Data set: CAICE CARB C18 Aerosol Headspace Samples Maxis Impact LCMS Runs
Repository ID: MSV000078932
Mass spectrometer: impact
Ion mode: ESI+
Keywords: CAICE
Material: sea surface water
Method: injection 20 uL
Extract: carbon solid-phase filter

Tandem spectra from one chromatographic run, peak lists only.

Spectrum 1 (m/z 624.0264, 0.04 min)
	[289.9456, 131]
	[291.9391, 107]
	[331.9559, 124]
	[351.9598, 102]
	[393.9707, 226]
	[413.9757, 175]
	[415.9694, 124]
	[455.9855, 196]
	[475.9919, 192]
	[477.9891, 429]
	[540.0049, 1129]
	[541.0075, 179]
	[558.0163, 391]
	[622.0286, 10000]
	[624.0294, 157]

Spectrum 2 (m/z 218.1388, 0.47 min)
	[118.0571, 892]
	[119.0630, 562]
	[125.0903, 579]
	[130.0628, 529]
	[131.0649, 512]
	[132.0594, 463]
	[147.0605, 661]
	[147.0815, 512]
	[147.1377, 579]
	[157.0803, 1025]
	[158.0773, 859]
	[159.0916, 10000]
	[159.1367, 661]
	[160.0942, 1405]
	[163.1807, 364]
	[171.0957, 595]
	[172.0908, 760]
	[173.1070, 612]
	[175.0880, 710]
	[184.0906, 1471]
	[185.0968, 645]
	[187.1260, 595]
	[201.1166, 2000]
	[202.1343, 1107]
	[218.1412, 710]

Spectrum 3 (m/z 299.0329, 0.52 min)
	[47.0356, 1160]
	[98.9800, 1185]
	[163.0208, 541]
	[173.0757, 1366]
	[181.9871, 1031]
	[182.9792, 696]
	[193.0118, 1083]
	[198.7812, 850]
	[198.9953, 10000]
	[200.0004, 980]
	[200.9945, 5103]
	[201.0248, 980]
	[201.9987, 696]
	[207.7537, 670]
	[208.9898, 9590]
	[209.1432, 928]
	[209.9924, 1547]
	[210.9893, 2834]

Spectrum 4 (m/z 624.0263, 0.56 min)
	[289.9488, 125]
	[331.9523, 115]
	[351.9615, 127]
	[353.9555, 100]
	[393.9702, 248]
	[413.9774, 159]
	[415.9730, 104]
	[455.9892, 225]
	[475.9933, 266]
	[477.9891, 357]
	[540.0081, 1096]
	[541.0049, 181]
	[558.0154, 450]
	[622.0295, 10000]
	[624.0355, 230]

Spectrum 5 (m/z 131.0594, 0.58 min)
	[58.9916, 4775]
	[61.9358, 4143]
	[78.8946, 4143]
	[79.0732, 4233]
	[87.9960, 3423]
	[89.0437, 3423]
	[92.0511, 5044]
	[118.0540, 10000]
	[131.0594, 7207]

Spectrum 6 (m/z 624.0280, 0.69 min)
	[289.9457, 156]
	[331.9548, 153]
	[351.9604, 132]
	[393.9708, 245]
	[413.9776, 197]
	[415.9704, 237]
	[455.9873, 279]
	[475.9941, 315]
	[477.9893, 417]
	[540.0049, 1105]
	[541.0083, 134]
	[558.0160, 404]
	[622.0287, 10000]
	[624.0331, 300]

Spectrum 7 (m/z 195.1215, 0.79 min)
	[52.0582, 1247]
	[65.0446, 947]
	[104.0474, 1963]
	[105.0566, 1247]
	[106.0624, 970]
	[114.9470, 762]
	[124.0980, 993]
	[129.0555, 786]
	[131.0605, 10000]
	[132.0617, 3511]
	[133.0667, 1063]
	[175.0901, 854]
	[193.1028, 854]

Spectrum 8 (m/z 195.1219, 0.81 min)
	[104.0497, 759]
	[116.9899, 1063]
	[131.0601, 10000]
	[132.0620, 3542]
	[133.0666, 674]
	[150.9734, 371]
	[161.1270, 523]
	[178.1745, 557]
	[193.0945, 624]

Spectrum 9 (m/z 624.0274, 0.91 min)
	[289.9457, 110]
	[331.9527, 152]
	[351.9616, 173]
	[393.9723, 216]
	[413.9765, 164]
	[415.9693, 185]
	[455.9882, 212]
	[475.9936, 262]
	[477.9878, 305]
	[540.0039, 1050]
	[541.0087, 164]
	[558.0145, 404]
	[622.0287, 10000]
	[624.0298, 221]

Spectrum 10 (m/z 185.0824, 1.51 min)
	[62.0140, 646]
	[92.0504, 840]
	[118.0547, 1309]
	[119.0593, 792]
	[123.0853, 840]
	[131.0623, 1825]
	[132.0660, 2052]
	[143.0582, 549]
	[152.9243, 937]
	[158.0715, 2358]
	[158.0970, 921]
	[159.0811, 727]
	[185.0819, 10000]

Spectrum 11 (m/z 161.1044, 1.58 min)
	[50.0770, 576]
	[56.0789, 732]
	[104.0485, 754]
	[119.0550, 798]
	[131.0611, 2107]
	[132.0134, 1175]
	[132.0694, 10000]
	[133.0757, 931]
	[139.1373, 776]
	[145.0368, 488]
	[145.0823, 1331]
	[146.0804, 710]
	[146.0972, 732]
	[157.0786, 687]
	[161.1056, 5298]

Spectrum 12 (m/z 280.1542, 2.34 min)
	[98.9819, 853]
	[132.0639, 814]
	[133.0710, 988]
	[146.0780, 950]
	[165.0888, 853]
	[173.0886, 969]
	[177.0139, 892]
	[193.0752, 853]
	[196.9294, 814]
	[202.0494, 872]
	[210.1062, 1279]
	[211.1169, 2131]
	[218.9378, 930]
	[220.9076, 872]
	[220.9283, 950]
	[221.0895, 892]
	[223.1059, 853]
	[234.0995, 5601]
	[235.1028, 1996]
	[236.1084, 10000]
	[237.1060, 1996]
	[248.1076, 1240]
	[251.1284, 6279]
	[252.1364, 3933]
	[261.1285, 950]
	[262.1275, 892]
	[263.1324, 3567]
	[264.1319, 1299]

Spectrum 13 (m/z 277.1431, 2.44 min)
	[47.9180, 1022]
	[98.9730, 806]
	[125.0589, 923]
	[144.8382, 1080]
	[145.0770, 10000]
	[146.0803, 943]
	[148.0604, 1257]
	[149.0226, 864]
	[160.1012, 884]
	[161.0734, 1532]
	[183.0919, 806]
	[201.1147, 864]
	[215.1193, 943]
	[218.9464, 845]
	[221.1056, 806]
	[222.0854, 1080]
	[224.0753, 1002]
	[229.1299, 1199]
	[236.1063, 1631]
	[239.1263, 943]
	[243.0746, 1140]
	[245.1158, 1376]
	[248.1136, 864]
	[251.0320, 825]
	[251.1373, 1415]
	[257.1302, 1985]
	[263.1393, 1335]
	[275.1470, 864]

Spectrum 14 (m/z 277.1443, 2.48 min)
	[131.0579, 2126]
	[132.0663, 1013]
	[132.9565, 2228]
	[133.0751, 2101]
	[134.9981, 1292]
	[145.0757, 10000]
	[146.0685, 1114]
	[148.0628, 1165]
	[158.9008, 1114]
	[161.0761, 1443]
	[173.9634, 1772]
	[176.9636, 1063]
	[185.1345, 1063]
	[187.0904, 1215]
	[191.9696, 1114]
	[199.0853, 1038]
	[210.1045, 1190]
	[223.1208, 1038]
	[228.1207, 1316]
	[235.0961, 1292]
	[236.1089, 1646]
	[241.1192, 1063]
	[247.1073, 1215]
	[248.1002, 1924]
	[250.8178, 1316]
	[251.1297, 2507]
	[257.1303, 1215]
	[277.1449, 1038]

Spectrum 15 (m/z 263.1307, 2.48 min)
	[69.9968, 502]
	[89.9090, 870]
	[98.9742, 719]
	[107.0456, 485]
	[118.0635, 685]
	[119.0790, 652]
	[132.0752, 468]
	[133.0276, 518]
	[133.0758, 1254]
	[135.0790, 451]
	[145.0034, 619]
	[145.0779, 10000]
	[146.0780, 1572]
	[147.0772, 685]
	[161.0739, 1020]
	[175.0825, 602]
	[186.1044, 569]
	[196.9959, 635]
	[199.1268, 820]
	[204.9825, 569]
	[207.0890, 853]
	[227.1097, 435]
	[243.1490, 736]
	[245.1313, 602]
	[245.2092, 635]
	[263.1325, 986]

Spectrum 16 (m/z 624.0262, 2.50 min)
	[289.9462, 131]
	[331.9538, 107]
	[351.9601, 123]
	[393.9692, 282]
	[413.9789, 182]
	[415.9758, 104]
	[455.9884, 152]
	[475.9912, 277]
	[477.9902, 401]
	[540.0059, 1028]
	[541.0065, 154]
	[558.0164, 336]
	[622.0292, 10000]
	[624.0319, 153]

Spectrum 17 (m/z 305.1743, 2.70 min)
	[46.0154, 443]
	[65.9136, 525]
	[109.0673, 453]
	[119.0665, 425]
	[130.0628, 760]
	[131.0626, 471]
	[132.0678, 1484]
	[145.0785, 2036]
	[146.0793, 932]
	[147.0894, 425]
	[161.9585, 507]
	[170.0935, 543]
	[171.0918, 579]
	[173.1079, 1782]
	[174.1092, 806]
	[187.1246, 950]
	[188.0900, 434]
	[213.9964, 489]
	[215.1201, 2896]
	[227.9077, 425]
	[229.1447, 498]
	[230.9830, 434]
	[261.1155, 416]
	[265.1472, 534]
	[276.0561, 443]
	[289.1411, 471]
	[303.1561, 851]
	[305.1774, 10000]

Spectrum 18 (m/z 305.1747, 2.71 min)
	[131.0614, 1633]
	[132.0692, 1493]
	[133.0710, 687]
	[145.0786, 2625]
	[146.0828, 931]
	[147.0867, 784]
	[171.0910, 1375]
	[172.0954, 776]
	[173.1083, 2734]
	[187.1249, 1708]
	[210.1149, 791]
	[211.0984, 1958]
	[212.0999, 635]
	[215.1190, 1427]
	[229.1304, 591]
	[235.1014, 1663]
	[236.1070, 547]
	[246.1047, 606]
	[247.1038, 746]
	[248.1087, 2025]
	[251.1288, 1035]
	[261.1130, 2158]
	[263.1321, 3267]
	[264.1369, 1013]
	[274.1217, 547]
	[289.1460, 8965]
	[290.1488, 842]
	[305.1762, 10000]

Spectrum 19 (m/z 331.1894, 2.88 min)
	[119.0595, 640]
	[121.0882, 581]
	[131.0595, 1300]
	[132.0684, 1636]
	[133.0763, 1074]
	[145.0737, 1182]
	[149.0574, 532]
	[171.0981, 522]
	[184.1007, 808]
	[185.1453, 749]
	[187.1222, 768]
	[199.1243, 10000]
	[200.1291, 1744]
	[201.1265, 571]
	[211.0886, 788]
	[217.1231, 512]
	[221.0866, 837]
	[223.0198, 571]
	[228.1538, 542]
	[236.1031, 1290]
	[242.1640, 512]
	[249.1252, 522]
	[251.1343, 1044]
	[265.1466, 808]
	[277.1495, 1044]
	[291.1949, 975]
	[305.1646, 532]
	[331.1937, 2905]

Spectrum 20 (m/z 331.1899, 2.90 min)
	[114.1021, 573]
	[131.0645, 493]
	[132.0696, 2434]
	[145.0785, 1399]
	[146.0843, 875]
	[147.1206, 523]
	[147.8790, 543]
	[149.0603, 855]
	[157.0791, 543]
	[170.0815, 664]
	[172.1032, 624]
	[183.0931, 614]
	[183.1242, 583]
	[184.0967, 513]
	[185.1074, 795]
	[191.8006, 513]
	[199.1247, 10000]
	[200.1224, 1639]
	[201.1343, 1318]
	[221.0892, 1016]
	[236.1099, 1610]
	[251.1273, 724]
	[265.1401, 1026]
	[277.1518, 1057]
	[291.1645, 543]
	[301.0080, 543]
	[304.1563, 503]
	[331.1915, 7212]

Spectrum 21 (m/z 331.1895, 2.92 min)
	[124.1090, 1283]
	[131.0602, 1675]
	[132.0687, 2722]
	[133.0760, 1309]
	[145.0810, 2905]
	[146.0757, 1283]
	[161.0765, 1256]
	[171.0903, 1335]
	[172.1010, 1335]
	[181.0956, 1073]
	[183.0920, 1152]
	[184.1045, 1754]
	[185.1294, 1361]
	[185.8034, 1466]
	[186.8457, 1178]
	[197.1107, 1099]
	[199.1254, 10000]
	[200.1253, 4241]
	[216.0607, 1230]
	[228.1598, 1256]
	[235.0961, 1204]
	[236.1409, 1204]
	[250.1380, 1230]
	[262.1289, 1335]
	[265.1409, 2905]
	[291.1556, 1230]
	[297.0160, 1544]
	[331.1924, 7461]

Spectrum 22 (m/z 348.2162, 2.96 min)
	[109.0651, 966]
	[138.1296, 1384]
	[178.9929, 874]
	[210.1050, 820]
	[211.1174, 820]
	[211.7506, 892]
	[221.0790, 820]
	[223.1147, 1075]
	[224.1255, 966]
	[225.1227, 966]
	[235.0991, 1238]
	[236.1080, 4753]
	[237.1108, 1311]
	[248.1229, 1548]
	[260.0945, 838]
	[261.1099, 984]
	[262.1216, 984]
	[265.1460, 10000]
	[266.1261, 856]
	[266.1510, 2515]
	[276.1388, 2659]
	[277.1505, 838]
	[291.1605, 4373]
	[292.1585, 1458]
	[305.1813, 4006]
	[307.1837, 929]
	[329.1798, 1075]
	[348.2169, 1057]

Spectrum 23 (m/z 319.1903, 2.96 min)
	[112.9581, 1085]
	[159.1766, 1270]
	[169.0804, 1296]
	[185.1077, 1058]
	[186.1124, 1085]
	[187.1199, 1164]
	[205.1105, 1561]
	[233.0971, 1534]
	[236.1307, 1879]
	[246.1098, 1693]
	[247.0969, 1217]
	[248.1010, 1164]
	[259.1017, 1164]
	[260.1097, 3967]
	[261.1205, 1190]
	[272.2104, 1243]
	[274.1257, 1323]
	[276.1367, 1376]
	[286.1357, 1217]
	[287.1707, 1270]
	[288.1429, 1190]
	[291.1596, 1534]
	[292.1728, 1190]
	[292.9895, 1111]
	[301.1445, 1270]
	[302.1573, 1931]
	[303.1606, 10000]
	[304.1637, 1958]

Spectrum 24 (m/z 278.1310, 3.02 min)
	[79.9154, 283]
	[98.9740, 250]
	[107.0600, 245]
	[109.0610, 241]
	[137.1647, 250]
	[145.0715, 854]
	[158.9610, 241]
	[159.0936, 1284]
	[160.0826, 382]
	[170.1008, 260]
	[173.0904, 368]
	[177.0334, 510]
	[178.0429, 1062]
	[191.0441, 269]
	[192.9718, 241]
	[200.1302, 241]
	[201.1242, 255]
	[202.0493, 255]
	[204.0668, 245]
	[204.8942, 241]
	[218.0779, 255]
	[222.0706, 453]
	[232.9059, 269]
	[233.0993, 10000]
	[234.1026, 2483]
	[235.0995, 684]
	[276.1650, 255]
	[278.1325, 6289]

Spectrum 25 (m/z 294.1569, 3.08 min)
	[131.0551, 914]
	[139.9572, 575]
	[140.1501, 762]
	[145.0823, 778]
	[158.9433, 880]
	[171.1344, 694]
	[175.0824, 677]
	[177.0402, 762]
	[193.0778, 981]
	[205.1077, 863]
	[206.0874, 626]
	[206.1085, 660]
	[207.0928, 1625]
	[207.1661, 829]
	[214.0631, 575]
	[221.1232, 592]
	[229.0797, 762]
	[232.0902, 609]
	[235.0868, 10000]
	[235.1630, 762]
	[236.0934, 4128]
	[250.0970, 931]
	[251.1232, 694]
	[252.9163, 795]
	[259.1286, 762]
	[261.1217, 677]
	[274.1626, 660]
	[277.2167, 829]

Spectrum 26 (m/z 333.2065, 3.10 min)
	[105.0346, 736]
	[132.0670, 866]
	[133.0756, 736]
	[145.0368, 1039]
	[145.0738, 1818]
	[146.1021, 823]
	[149.0574, 823]
	[149.1050, 844]
	[159.0908, 1061]
	[174.1089, 974]
	[183.0889, 844]
	[197.1095, 1061]
	[198.9238, 866]
	[199.1241, 1559]
	[203.0878, 844]
	[210.1063, 1277]
	[213.1301, 801]
	[222.8860, 909]
	[225.1301, 757]
	[240.1566, 1169]
	[242.8885, 801]
	[251.1244, 823]
	[278.1975, 844]
	[313.1932, 1039]
	[317.1931, 1082]
	[331.1654, 757]
	[331.2024, 1385]
	[333.2084, 10000]

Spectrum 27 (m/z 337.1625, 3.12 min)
	[97.0387, 1609]
	[98.9818, 1064]
	[131.0624, 1287]
	[132.0685, 1361]
	[159.0895, 1956]
	[173.1105, 1857]
	[174.1125, 1188]
	[175.0903, 1213]
	[179.0062, 1039]
	[188.1253, 1039]
	[189.0975, 1114]
	[191.0742, 1163]
	[192.0843, 1213]
	[201.1028, 10000]
	[201.1296, 1238]
	[202.1062, 1287]
	[211.0945, 1188]
	[229.1820, 1262]
	[237.1401, 1337]
	[252.1420, 1114]
	[260.1518, 1039]
	[266.0741, 1064]
	[275.1271, 1015]
	[291.1635, 1361]
	[292.1591, 1114]
	[321.1363, 1238]
	[334.2128, 1039]
	[335.2079, 1980]

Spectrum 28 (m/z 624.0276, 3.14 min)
	[125.9900, 114]
	[186.9630, 115]
	[245.9378, 102]
	[269.9400, 101]
	[331.9540, 178]
	[351.9615, 195]
	[393.9706, 366]
	[413.9766, 178]
	[415.9706, 129]
	[455.9883, 186]
	[475.9948, 344]
	[477.9887, 353]
	[540.0054, 1301]
	[541.0085, 115]
	[558.0128, 412]
	[559.0248, 125]
	[622.0290, 10000]
	[624.0330, 193]

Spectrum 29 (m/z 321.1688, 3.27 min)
	[97.8594, 778]
	[104.0507, 778]
	[119.0617, 4380]
	[131.0609, 4980]
	[132.0689, 2142]
	[133.0748, 791]
	[145.0793, 2333]
	[146.0822, 1132]
	[159.0638, 778]
	[161.0713, 3916]
	[169.0727, 723]
	[170.0858, 791]
	[185.1081, 5757]
	[203.1193, 10000]
	[204.1191, 1896]
	[211.0977, 1105]
	[225.1482, 709]
	[235.1021, 1214]
	[236.1080, 2852]
	[241.1367, 709]
	[246.0039, 764]
	[277.1652, 778]
	[278.1480, 791]
	[293.1816, 1487]
	[305.1304, 1119]
	[319.1853, 955]
	[319.1989, 750]
	[321.1709, 1747]

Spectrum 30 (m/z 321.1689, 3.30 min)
	[96.9820, 762]
	[106.0563, 804]
	[119.0605, 1566]
	[131.0595, 4414]
	[132.0717, 1664]
	[133.0775, 720]
	[145.0765, 1989]
	[146.0866, 720]
	[153.0476, 762]
	[157.0782, 1030]
	[159.0930, 720]
	[161.0737, 1523]
	[169.0769, 1157]
	[170.0873, 748]
	[185.1092, 4768]
	[186.1106, 1989]
	[187.0864, 748]
	[203.1189, 10000]
	[204.1238, 2468]
	[219.2671, 804]
	[222.0766, 705]
	[235.0951, 734]
	[236.1084, 1340]
	[236.1584, 847]
	[241.1718, 790]
	[269.1256, 804]
	[302.2342, 973]
	[321.1701, 1946]
